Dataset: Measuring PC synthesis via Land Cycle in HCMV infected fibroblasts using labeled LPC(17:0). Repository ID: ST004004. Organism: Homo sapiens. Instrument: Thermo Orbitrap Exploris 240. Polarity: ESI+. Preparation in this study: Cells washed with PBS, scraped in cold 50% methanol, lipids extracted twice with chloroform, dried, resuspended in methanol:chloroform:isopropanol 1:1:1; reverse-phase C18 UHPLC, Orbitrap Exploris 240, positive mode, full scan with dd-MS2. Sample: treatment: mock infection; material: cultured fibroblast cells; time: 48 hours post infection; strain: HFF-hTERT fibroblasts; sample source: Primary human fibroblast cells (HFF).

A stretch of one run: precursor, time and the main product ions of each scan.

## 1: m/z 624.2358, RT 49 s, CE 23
(75.0357,34) (78.9843,35) (106.1081,32) (159.1664,32) (183.1685,32) (209.0888,31) (228.9648,100) (281.9496,36) (454.8419,36) (556.9888,32).

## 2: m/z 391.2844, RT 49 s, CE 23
(85.1024,14) (105.1399,15) (226.2322,17) (228.9652,100) (271.2102,14) (284.2607,14) (297.1011,15) (307.0602,14).

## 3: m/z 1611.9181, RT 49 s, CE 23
(199.3761,77) (204.2381,73) (246.9165,78) (401.4844,93) (929.0737,100) (949.5068,77) (1010.2966,87) (1022.1342,84) (1165.7444,85) (1391.2053,95) (1422.4275,96) (1477.0878,97) (1592.5128,82).

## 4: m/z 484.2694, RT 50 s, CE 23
(88.9783,45) (108.0478,30) (200.0607,28) (228.9632,64) (265.7779,29) (293.1403,32) (360.8500,28) (451.6607,34) (484.2748,100).

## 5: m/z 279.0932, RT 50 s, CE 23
(79.0077,5) (92.9197,4) (100.1170,5) (176.1206,4) (202.0656,9) (203.0700,6) (279.0932,100).

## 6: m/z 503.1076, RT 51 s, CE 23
(149.0448,43) (193.1139,27) (215.1190,27) (281.0511,50) (299.0619,100) (302.3655,32) (415.0372,84).

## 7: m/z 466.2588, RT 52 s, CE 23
(60.9812,100) (107.0861,93) (110.0029,97) (241.0627,89).

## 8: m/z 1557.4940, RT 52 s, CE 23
(150.9433,67) (155.9717,62) (164.7769,67) (192.7604,68) (195.6216,80) (202.0659,100) (202.0888,97) (228.9612,69) (295.6990,75) (794.1581,70) (920.1664,73).

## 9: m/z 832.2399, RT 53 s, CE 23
(115.9721,8) (221.0848,16) (228.9596,11) (228.9716,13) (239.0958,23) (281.0517,15) (295.1032,9) (299.0611,46) (304.8199,9) (355.0703,100) (359.0291,11) (372.3766,8) (409.8605,8) (414.8922,7) (415.0372,15) (429.0896,15) (466.8750,8) (492.6633,7).

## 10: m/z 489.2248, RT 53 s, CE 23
(163.1967,4) (189.0077,4) (228.1342,4) (228.9653,8) (296.7653,5) (489.2253,100).

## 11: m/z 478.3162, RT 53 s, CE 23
(75.9473,48) (77.0048,43) (94.0182,50) (95.9653,50) (96.0104,46) (175.0553,50) (184.9857,45) (228.9697,100) (373.3153,59).

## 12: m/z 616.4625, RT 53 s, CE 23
(132.8225,44) (146.9737,39) (179.9885,42) (228.9671,100) (352.8754,51) (385.2516,44) (605.7397,48).

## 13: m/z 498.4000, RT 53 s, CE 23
(58.6281,88) (103.3887,95) (111.8605,90) (113.8075,84) (179.5124,100) (238.4214,93).

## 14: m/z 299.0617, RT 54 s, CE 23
(135.0110,100) (225.1272,100) (244.7305,100).

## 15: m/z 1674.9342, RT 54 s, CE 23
(202.0657,60) (202.0888,77) (228.9644,100) (700.8257,44) (1505.3385,43).

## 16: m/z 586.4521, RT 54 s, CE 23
(63.0156,31) (69.9666,28) (125.9065,32) (133.0860,36) (178.1160,32) (203.0711,29) (228.9654,100) (242.1176,27) (287.9851,29).

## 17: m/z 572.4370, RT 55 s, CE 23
(82.8691,14) (104.1111,15) (228.9655,100) (232.0373,14) (349.1070,14) (350.1893,14) (360.4298,14).

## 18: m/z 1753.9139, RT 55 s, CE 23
(153.7699,78) (159.5371,78) (162.6889,90) (172.3922,73) (179.1627,76) (204.9047,100) (207.3829,77) (219.3259,78) (252.8397,70) (329.2250,73) (450.4441,83) (981.8612,89) (1675.1709,87).

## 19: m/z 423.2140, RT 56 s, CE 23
(87.8916,5) (148.9140,6) (202.0890,10) (245.9781,5) (294.6872,6) (341.1422,7) (418.4699,6) (423.2142,100).

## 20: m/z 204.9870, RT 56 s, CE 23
(48.9821,13) (60.9308,13) (81.0552,12) (88.9782,22) (108.9126,13) (138.1466,13) (202.0659,19) (202.0889,21) (204.9869,100).

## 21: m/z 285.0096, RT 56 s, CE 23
(109.0455,16) (228.9658,100).

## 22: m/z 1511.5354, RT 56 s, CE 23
(228.9658,100) (261.8339,67) (322.3922,77) (648.2549,64) (871.2210,66).

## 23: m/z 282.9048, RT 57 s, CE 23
(72.0542,12) (83.0670,11) (228.9654,100) (255.9237,13) (269.3082,12).

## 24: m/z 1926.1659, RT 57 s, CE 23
(223.1973,18) (228.9676,100) (248.3304,17) (391.0813,18) (392.8337,17) (400.5465,18) (454.2734,16) (634.7369,18) (703.4491,19) (723.1730,18) (797.4346,23) (808.6533,22) (957.0349,20) (1278.9681,20) (1546.1941,18).

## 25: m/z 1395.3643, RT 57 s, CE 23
(290.3052,84) (491.5946,87) (565.4686,87) (601.4835,87) (846.1633,100).

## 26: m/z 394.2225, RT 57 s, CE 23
(138.8976,64) (159.1438,61) (228.9615,100) (294.7055,80) (390.3531,72).

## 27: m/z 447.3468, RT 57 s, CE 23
(76.0575,16) (86.0268,17) (171.1168,16) (214.2298,14) (228.9690,100) (263.2724,14) (289.9301,18) (303.9563,15) (429.1444,16) (440.1781,16).

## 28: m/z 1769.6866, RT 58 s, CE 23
(197.8890,69) (200.0731,88) (299.2117,71) (345.0769,73) (378.3331,71) (542.9009,75) (845.9561,81) (1080.8578,80) (1236.0693,82) (1339.6426,94) (1756.4988,100).

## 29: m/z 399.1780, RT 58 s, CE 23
(81.0847,2) (171.0019,2) (190.9427,2) (228.9583,3) (228.9701,2) (326.7417,3) (399.1774,100).

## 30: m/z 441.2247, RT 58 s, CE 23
(81.0041,4) (84.9528,4) (85.0757,4) (105.9749,4) (287.2834,4) (387.0881,4) (441.2241,100).

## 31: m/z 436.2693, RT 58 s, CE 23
(69.3751,73) (80.1971,79) (82.8234,71) (95.6111,75) (96.1201,77) (98.7581,76) (121.7913,82) (143.4135,76) (222.4204,70) (228.9623,100) (367.0812,69) (391.5287,77).

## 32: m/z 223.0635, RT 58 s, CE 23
(56.9206,18) (63.9550,16) (74.0648,20) (96.8797,18) (98.0893,15) (100.0811,18) (118.9812,15) (165.8728,22) (183.0763,18) (223.0634,100).

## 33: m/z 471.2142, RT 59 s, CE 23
(53.2530,14) (55.6272,13) (57.5173,14) (61.3945,14) (99.6611,13) (104.2261,17) (124.6911,16) (183.2511,15) (191.1475,14) (209.5619,15) (228.9639,21) (471.2144,100).

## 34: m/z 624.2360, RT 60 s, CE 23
(202.0891,100) (211.1687,58) (315.8084,61) (342.8823,66) (457.6830,54) (457.7236,57) (470.2979,55) (496.8671,68).

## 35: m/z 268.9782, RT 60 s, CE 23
(68.4429,26) (73.0698,26) (99.7166,25) (105.2358,31) (107.8077,31) (143.7096,28) (227.6527,25) (228.9572,60) (228.9725,100).

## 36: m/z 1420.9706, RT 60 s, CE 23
(309.3536,81) (422.3542,87) (445.9824,96) (607.1725,84) (765.0406,100) (864.8008,84).

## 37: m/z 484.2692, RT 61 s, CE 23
(73.9374,60) (141.0770,65) (160.0770,62) (168.1308,59) (202.0890,100) (209.7627,61) (228.9592,68) (228.9718,64) (311.1074,57).

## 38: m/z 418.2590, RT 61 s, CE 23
(53.5793,64) (68.8629,61) (103.4360,65) (182.8034,63) (224.0547,80) (228.9610,100).

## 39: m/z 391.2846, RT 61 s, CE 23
(61.9962,38) (85.2753,49) (228.9670,100) (356.3047,43).

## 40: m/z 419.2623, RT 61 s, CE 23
(53.0791,19) (61.0517,21) (125.9403,16) (202.0775,100) (262.0107,20) (268.9562,18) (302.1115,21).
